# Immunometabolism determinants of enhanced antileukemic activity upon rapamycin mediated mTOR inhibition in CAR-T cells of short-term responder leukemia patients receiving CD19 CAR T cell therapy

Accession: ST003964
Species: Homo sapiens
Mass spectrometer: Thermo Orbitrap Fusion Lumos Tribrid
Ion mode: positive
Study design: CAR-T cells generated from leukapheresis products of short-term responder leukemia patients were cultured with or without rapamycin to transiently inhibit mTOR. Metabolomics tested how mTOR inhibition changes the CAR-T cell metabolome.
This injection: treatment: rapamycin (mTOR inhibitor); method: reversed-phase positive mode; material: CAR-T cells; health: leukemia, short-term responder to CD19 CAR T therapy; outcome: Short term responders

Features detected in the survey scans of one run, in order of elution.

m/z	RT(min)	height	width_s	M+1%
114.9714	0.06	2.0e6	4	-
200.9723	0.06	1.9e6	9	4
156.9660	0.06	1.7e6	9	4
223.9885	0.06	1.6e6	6	-
356.0702	0.06	1.6e6	6	-
287.8890	0.06	1.4e6	4	10
154.9669	0.06	1.3e6	5	-
304.8917	0.06	1.2e6	6	-
163.9402	0.06	1.1e6	4	-
176.9720	0.06	1.1e6	39	-
158.0029	0.06	1.1e6	41	-
142.9590	0.06	1.1e6	4	-
276.8967	0.06	8.4e5	5	-
184.9610	0.06	7.7e5	6	-
148.9770	0.06	7.6e5	10	-
180.9899	0.06	6.8e5	6	-
213.9227	0.06	6.3e5	3	-
303.8839	0.06	6.1e5	4	-
282.9104	0.06	6.0e5	2	-
146.9614	0.06	6.0e5	7	-
155.9745	0.06	5.7e5	5	-
193.9300	0.06	5.4e5	4	-
295.8969	0.06	4.5e5	10	-
258.8864	0.06	4.0e5	3	-
254.9493	0.06	3.9e5	12	-
132.0036	0.06	3.8e5	6	-
145.9296	0.06	3.5e5	4	-
117.9345	0.06	3.2e5	5	-
259.8943	0.06	2.9e5	3	-
100.9316	0.06	2.8e5	4	-
204.9668	0.06	2.7e5	17	-
150.0142	0.06	2.7e5	4	-
164.9944	0.06	2.7e5	2	-
139.9879	0.07	1.8e6	6	5
131.9742	0.07	1.4e6	6	-
135.9454	0.07	1.1e6	3	-
172.9774	0.07	1.1e6	6	-
126.9720	0.07	9.2e5	6	-
118.0862	0.07	8.7e5	2	-
118.9426	0.07	7.8e5	4	-
195.9935	0.07	6.6e5	7	-
171.9930	0.07	6.0e5	28	-
114.9641	0.07	5.4e5	6	15
142.9668	0.07	5.0e5	3	-
157.9739	0.07	3.9e5	5	-
178.9908	0.07	3.8e5	7	-
125.9642	0.07	3.6e5	3	-
126.9554	0.07	3.4e5	7	-
167.9771	0.08	9.6e5	53	-
169.9773	0.08	9.1e5	21	-
165.9828	0.08	8.8e5	5	-
116.9662	0.08	7.2e5	6	-
137.9642	0.08	3.2e5	5	-
267.9019	0.08	2.8e5	12	30
153.1274	0.09	1.1e6	23	12
199.9879	0.09	5.5e5	38	-
154.9902	0.10	1.7e6	10	-
172.9564	0.10	8.3e5	11	-
111.0203	0.10	3.8e5	7	-
140.9821	0.11	3.4e5	7	-
125.9862	0.13	7.2e5	8	-
190.9931	0.13	5.5e5	38	-
123.0804	0.13	5.0e5	6	-
137.9870	0.15	5.9e5	54	-
136.0216	0.16	3.6e5	26	-
139.1118	0.16	3.4e5	55	14
131.1179	0.16	3.1e5	28	-
123.0804	0.18	5.3e5	3	-
116.9662	0.19	5.6e5	4	-
140.9820	0.19	3.6e5	4	-
125.0961	0.19	2.7e5	52	-
130.9664	0.22	1.4e6	46	-
137.1325	0.22	4.9e5	13	-
118.0862	0.23	1.3e6	12	-
139.0754	0.24	3.9e5	36	-
116.9662	0.25	5.9e5	7	-
141.0910	0.26	4.7e5	26	13
140.9820	0.27	3.3e5	4	-
169.0859	0.28	7.1e5	55	-
123.0804	0.30	5.8e5	7	-
137.1325	0.30	4.8e5	4	-
122.0964	0.36	4.5e5	22	-
153.0910	0.36	3.1e5	54	-
114.9714	0.38	5.9e5	13	-
137.1325	0.39	5.3e5	5	-
123.0804	0.42	6.1e5	8	-
125.9862	0.47	8.8e5	18	-
130.0079	0.47	2.9e5	49	-
138.9860	0.48	4.7e5	55	-
171.1492	0.48	3.4e5	55	-
329.0052	0.49	5.0e5	54	-
144.9822	0.49	4.6e5	38	-
125.9862	0.50	9.0e5	2	-
128.0192	0.50	3.3e5	3	-
137.1325	0.51	4.8e5	7	-
116.9662	0.54	6.3e5	10	-
114.9714	0.55	5.3e5	29	-
135.9454	0.56	4.1e5	8	-
125.9862	0.57	8.9e5	9	-
140.9821	0.59	3.7e5	19	-
137.1325	0.60	4.7e5	5	-
141.0910	0.60	3.9e5	6	-
123.0804	0.61	6.5e5	13	-
217.9596	0.61	3.2e5	49	-
327.0082	0.62	5.4e5	55	-
128.0192	0.62	3.6e5	8	-
141.9786	0.66	3.8e5	55	-
140.9821	0.70	3.7e5	17	-
139.9633	0.73	4.7e5	9	-
118.0862	0.75	1.4e6	38	-
125.9862	0.75	8.8e5	9	-
152.0473	0.76	5.1e5	55	-
128.0192	0.76	4.1e5	6	-
110.0087	0.76	3.1e5	30	-
118.9426	0.77	6.3e5	6	-
123.0804	0.80	5.9e5	4	-
137.1325	0.81	5.8e5	10	-
213.9227	0.81	3.5e5	18	-
153.1274	0.84	1.0e6	34	-
389.1117	0.84	4.7e5	53	37
107.9504	0.84	3.6e5	11	-
149.0449	0.84	3.1e5	53	-
130.0167	0.85	6.7e5	2	-
195.1227	0.85	4.6e5	49	-
111.0092	0.85	4.0e5	2	-
132.9981	0.86	7.2e5	2	-
141.0910	0.86	4.1e5	22	-
118.9426	0.87	9.8e5	7	-
123.0804	0.87	5.5e5	8	-
107.0008	0.87	3.8e5	2	-
375.0954	0.87	3.3e5	16	19
100.0243	0.88	8.4e5	3	-
225.0431	0.88	3.5e5	22	-
227.2191	0.88	2.7e5	16	-
135.9454	0.89	1.6e6	11	-
143.9968	0.89	5.5e5	5	-
183.1017	0.91	2.9e5	51	-
137.1325	0.92	6.6e5	11	12
106.0041	0.92	5.8e5	6	-
167.0128	0.92	2.7e5	6	-
135.9454	0.93	1.7e6	4	-
156.0142	0.93	1.7e6	6	3
163.9403	0.93	1.5e6	13	-
116.9662	0.93	1.3e6	20	-
102.9703	0.93	1.3e6	7	-
118.0862	0.93	1.2e6	4	-
100.0244	0.93	1.1e6	4	-
152.0360	0.93	1.1e6	6	-
218.9837	0.93	1.0e6	5	17
146.0299	0.93	8.5e5	6	11
245.2296	0.93	7.9e5	12	-
241.9997	0.93	7.1e5	5	24
143.9968	0.93	6.8e5	4	-
223.9890	0.93	5.7e5	6	22
114.9876	0.93	4.8e5	5	-
216.9507	0.93	4.5e5	5	-
123.0403	0.93	4.4e5	7	-
107.9504	0.93	4.1e5	7	-
144.9611	0.93	3.7e5	13	-
133.9990	0.93	3.4e5	6	-
225.0607	0.93	3.3e5	16	-
249.9258	0.93	3.3e5	6	-
263.9469	0.93	3.1e5	6	27
357.0671	0.94	1.1e6	20	23
118.9426	0.94	8.3e5	4	-
131.1179	0.94	4.9e5	10	-
224.0634	0.94	4.2e5	19	-
373.0805	0.95	4.5e5	19	29
308.2182	0.96	1.5e6	4	17
266.9276	0.96	2.7e5	2	-
318.9374	0.97	6.5e5	4	-
147.1128	0.97	4.7e5	6	-
454.9124	0.97	4.4e5	2	-
522.8992	0.97	3.9e5	3	-
220.9348	0.98	1.0e6	5	-
140.0682	0.98	9.8e5	6	-
253.9096	0.98	6.0e5	4	-
470.2705	0.98	4.4e5	3	-
312.9025	0.98	3.3e5	2	-
281.9045	0.98	2.7e5	2	-
288.9221	0.99	1.9e6	5	-
628.8585	0.99	1.1e6	5	-
589.8852	0.99	9.6e5	4	58
560.8709	0.99	8.5e5	5	-
631.8669	0.99	7.2e5	5	-
794.3489	0.99	6.0e5	3	109
658.3740	0.99	5.9e5	4	106
304.8949	0.99	5.5e5	5	-
828.3420	0.99	5.1e5	5	-
624.3802	0.99	4.4e5	4	-
691.8665	1.00	1.8e6	5	-
861.8344	1.00	1.6e6	6	36
725.8601	1.00	1.5e6	5	48
424.8964	1.00	1.4e6	5	-
827.8416	1.00	1.3e6	4	-
895.8273	1.00	1.2e6	5	54
699.8542	1.00	1.2e6	4	-
696.8458	1.00	1.2e6	4	-
356.9090	1.00	1.1e6	5	-
801.8351	1.00	1.1e6	4	-
733.8479	1.00	1.0e6	5	-
764.8327	1.00	9.9e5	5	-
832.8204	1.00	9.8e5	5	-
900.8069	1.00	8.1e5	6	-
971.8031	1.00	8.1e5	5	51
726.3616	1.00	6.5e5	4	112
692.3677	1.00	6.5e5	2	-
964.3163	1.00	6.5e5	3	-
1005.7964	1.00	6.3e5	5	-
1039.7903	1.00	6.2e5	4	-
1032.3035	1.00	5.4e5	4	-
348.9900	1.00	5.1e5	3	-
440.8695	1.00	4.5e5	5	-
1066.7986	1.00	4.5e5	4	-
157.0471	1.00	4.0e5	2	-
372.8818	1.00	4.0e5	2	-
216.9227	1.00	3.8e5	3	-
193.0835	1.00	3.2e5	3	-
793.8473	1.01	1.7e6	4	38
657.8728	1.01	1.6e6	4	40
952.8180	1.01	1.5e6	6	-
759.8539	1.01	1.5e6	4	31
623.8789	1.01	1.5e6	4	-
963.8150	1.01	1.3e6	4	-
1020.8053	1.01	1.2e6	7	-
665.8604	1.01	1.1e6	5	-
1031.7996	1.01	1.1e6	5	-
1099.7834	1.01	1.1e6	6	-
767.8413	1.01	1.0e6	4	-
1167.7712	1.01	9.3e5	7	-
869.8228	1.01	9.1e5	4	-
597.8731	1.01	9.0e5	5	-
492.8837	1.01	8.6e5	5	-
903.8160	1.01	8.5e5	5	-
835.8285	1.01	8.4e5	4	-
1073.7831	1.01	7.6e5	4	-
862.3363	1.01	6.3e5	3	88
673.8476	1.01	5.9e5	4	-
995.8029	1.01	5.5e5	2	-
930.8231	1.01	5.4e5	3	-
998.3100	1.01	5.0e5	3	102
1107.7766	1.02	5.6e5	4	-
825.8390	1.02	4.3e5	2	-
1065.7964	1.03	2.0e6	7	-
937.8088	1.03	9.7e5	4	-
173.0785	1.03	9.4e5	8	-
1269.7587	1.03	8.8e5	4	-
1202.1047	1.03	7.5e5	3	-
697.8498	1.03	6.4e5	5	-
1141.7720	1.03	5.7e5	4	-
929.8225	1.04	1.8e6	6	-
1450.7233	1.04	1.5e6	5	-
1133.7826	1.04	1.5e6	5	-
1275.0844	1.04	1.2e6	4	-
1184.7660	1.04	1.2e6	4	-
975.4814	1.04	9.6e5	4	-
1139.1084	1.05	1.8e6	5	-
1320.0728	1.05	1.5e6	4	-
1298.0803	1.05	9.1e5	4	-
1071.4541	1.06	1.5e6	4	-
1224.0998	1.06	1.4e6	4	-
1088.4588	1.06	1.3e6	4	-
1269.4234	1.06	1.3e6	4	-
1337.4101	1.06	1.3e6	4	-
1094.1169	1.06	1.1e6	4	-
1031.4543	1.06	1.1e6	4	-
907.1607	1.06	1.1e6	5	-
1043.4684	1.06	9.5e5	4	-
1492.7037	1.06	8.6e5	4	-
1337.7433	1.06	8.6e5	5	-
1235.4184	1.06	7.5e5	4	-
1343.4029	1.06	6.5e5	3	-
176.1223	1.06	6.0e5	5	-
985.4620	1.07	2.0e6	4	-
1003.1339	1.07	1.9e6	4	-
1026.1299	1.07	1.9e6	4	-
1156.1103	1.07	1.8e6	4	-
575.3774	1.07	1.8e6	5	59
1252.0864	1.07	1.7e6	4	-
1201.4353	1.07	1.6e6	5	-
1342.7350	1.07	1.6e6	4	-
1212.4203	1.07	1.6e6	3	-
1297.4107	1.07	1.5e6	5	-
1144.4327	1.07	1.4e6	2	-
1003.4686	1.07	1.4e6	4	-
1184.4328	1.07	1.4e6	4	-
975.1467	1.07	1.4e6	5	-
980.8050	1.07	1.4e6	4	-
1207.0951	1.07	1.4e6	5	-
1297.7397	1.07	1.3e6	5	-
1416.7260	1.07	1.2e6	4	92
1081.4368	1.07	1.2e6	2	-
1410.7213	1.07	1.1e6	4	-
209.0784	1.07	1.1e6	9	-
1179.1092	1.07	1.1e6	4	-
1424.7165	1.07	1.1e6	5	-
1201.7696	1.07	1.1e6	7	-
533.3971	1.07	1.0e6	5	-
1432.7031	1.07	8.7e5	3	-
1179.4413	1.07	6.4e5	4	-
1099.1072	1.08	2.0e6	3	-
1071.1208	1.08	1.9e6	5	-
1330.7211	1.08	1.8e6	2	-
1257.4124	1.08	1.8e6	2	-
1315.2495	1.08	1.7e6	5	-
685.3457	1.08	1.7e6	4	78
1053.7830	1.08	1.6e6	4	-
1167.0954	1.08	1.6e6	4	-
1289.2433	1.08	1.6e6	4	-
1234.7449	1.08	1.6e6	4	-
719.3394	1.08	1.6e6	5	-
1116.7791	1.08	1.6e6	4	-
980.4718	1.08	1.5e6	5	-
1274.7481	1.08	1.5e6	4	-
1031.1219	1.08	1.5e6	3	-
1036.1123	1.08	1.5e6	3	-
957.2950	1.08	1.5e6	5	138
889.3072	1.08	1.5e6	4	112
991.2886	1.08	1.5e6	5	139
923.3014	1.08	1.5e6	4	-
1348.0607	1.08	1.4e6	4	-
1076.4462	1.08	1.4e6	4	-
1320.7400	1.08	1.4e6	4	-
884.1621	1.08	1.4e6	5	-
1139.4409	1.08	1.3e6	5	-
1398.7098	1.08	1.3e6	2	-
1099.4423	1.08	1.3e6	5	-
1224.4321	1.08	1.2e6	5	-
1054.1156	1.08	1.2e6	4	-
1162.1030	1.08	1.2e6	5	-
1458.7073	1.08	1.2e6	4	-
1325.3972	1.08	1.2e6	5	-
940.1368	1.08	1.1e6	4	-
1364.7147	1.08	1.1e6	4	101
1323.2360	1.08	1.1e6	4	-
100.7582	1.08	1.1e6	5	-
986.1292	1.08	1.1e6	4	-
1257.7430	1.08	1.1e6	3	-
1349.2425	1.08	1.0e6	5	-
178.2871	1.08	1.0e6	10	-
1013.4493	1.08	1.0e6	4	-
1172.0852	1.08	1.0e6	3	-
998.1425	1.08	9.9e5	5	-
1484.7102	1.08	9.2e5	5	-
1122.1040	1.08	8.6e5	4	-
1229.2429	1.08	8.6e5	3	218
1081.7705	1.08	8.1e5	5	-
1391.2250	1.08	7.8e5	5	-
1302.7333	1.09	1.8e6	3	-
1166.7583	1.09	1.8e6	5	-
1228.7418	1.09	1.7e6	5	109
1189.4233	1.09	1.7e6	4	-
855.3136	1.09	1.6e6	4	-
1025.2821	1.09	1.4e6	4	172
651.3522	1.09	1.4e6	4	-
181.0836	1.09	9.8e5	11	-
217.1047	1.09	8.9e5	13	-
821.3206	1.10	1.9e6	3	103
726.8245	1.10	1.8e6	3	-
753.3328	1.10	1.5e6	4	130
708.8300	1.10	1.5e6	2	-
106.9505	1.10	1.4e6	5	-
930.7864	1.10	1.3e6	4	-
326.8868	1.10	1.0e6	4	-
122.9245	1.10	1.0e6	4	-
530.8492	1.11	1.9e6	3	-
608.9216	1.11	1.9e6	3	-
935.8058	1.11	1.7e6	3	-
149.6077	1.11	1.6e6	7	-
938.7732	1.11	1.4e6	4	-
595.8684	1.11	1.3e6	4	-
149.6198	1.11	1.2e6	10	-
882.8701	1.11	1.2e6	3	-
629.8621	1.12	1.7e6	2	-
676.9086	1.12	1.4e6	3	-
578.8217	1.13	2.0e6	3	-
384.8660	1.13	1.9e6	4	-
718.9416	1.13	1.2e6	2	-
430.0664	1.14	1.7e6	2	-
177.0247	1.14	1.6e6	2	-
155.0427	1.14	1.4e6	3	-
337.1719	1.14	5.4e5	3	-
400.8059	1.15	1.9e6	2	-
158.9220	1.15	1.6e6	5	-
289.9449	1.15	1.6e6	2	-
333.9651	1.15	1.5e6	2	-
462.8062	1.15	1.4e6	2	-
332.0385	1.15	1.4e6	4	-
409.9033	1.15	1.1e6	2	-
359.0646	1.15	1.0e6	2	-
620.9641	1.15	9.9e5	2	-
271.9649	1.15	8.7e5	2	-
524.8061	1.15	8.5e5	2	-
323.0114	1.16	1.9e6	5	-
622.7830	1.16	1.5e6	8	-
311.9832	1.16	1.3e6	3	-
297.1593	1.16	1.3e6	2	-
398.8395	1.16	1.3e6	5	-
360.8837	1.16	9.8e5	7	-
740.9226	1.16	9.0e5	2	-
